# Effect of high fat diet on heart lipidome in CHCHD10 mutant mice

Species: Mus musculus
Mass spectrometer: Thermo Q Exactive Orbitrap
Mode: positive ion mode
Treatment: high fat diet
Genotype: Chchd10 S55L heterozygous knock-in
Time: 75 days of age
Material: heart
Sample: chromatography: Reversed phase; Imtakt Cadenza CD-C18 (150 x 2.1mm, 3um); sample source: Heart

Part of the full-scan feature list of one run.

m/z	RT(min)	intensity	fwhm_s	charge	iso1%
353.882	1.95	5.3e5	6	-	-
315.163	1.95	4.9e5	6	-	-
390.914	1.95	4.9e5	7	-	-
321.934	1.95	4.8e5	5	-	-
555.004	1.95	4.7e5	5	-	-
570.978	1.95	4.7e5	6	-	-
408.924	1.95	4.6e5	6	-	-
574.131	1.95	4.6e5	5	-	-
327.879	1.95	4.5e5	5	-	-
542.230	1.95	4.5e5	6	-	-
427.088	1.95	4.4e5	5	-	-
343.853	1.95	4.3e5	5	-	-
275.866	1.95	4.2e5	6	-	-
412.943	1.95	4.0e5	6	-	-
710.236	1.95	4.0e5	5	-	-
251.136	1.95	3.7e5	8	-	-
339.058	1.95	3.6e5	7	-	-
495.066	1.95	3.6e5	9	-	-
323.037	1.95	3.5e5	6	-	-
517.048	1.95	3.4e5	6	-	-
482.818	1.95	3.3e5	5	-	-
376.976	1.95	3.3e5	5	-	-
356.982	1.95	3.1e5	6	-	-
357.174	1.95	3.1e5	5	-	-
428.917	1.95	3.0e5	3	-	-
694.263	1.95	3.0e5	5	-	-
384.002	1.95	3.0e5	8	-	-
309.094	1.95	2.9e5	14	-	-
261.889	1.95	2.8e5	5	-	-
390.259	1.95	2.7e5	10	-	-
374.987	1.95	2.4e5	6	-	-
427.943	1.95	2.3e5	3	-	-
335.821	1.95	2.3e5	5	-	-
329.876	1.95	2.2e5	5	-	-
348.930	1.97	5.7e6	6	-	-
285.128	1.97	3.9e6	7	1	7
332.956	1.97	3.7e6	6	-	-
364.904	1.97	3.6e6	6	-	-
317.029	1.97	2.8e6	6	-	-
495.926	1.97	2.4e6	6	1	12
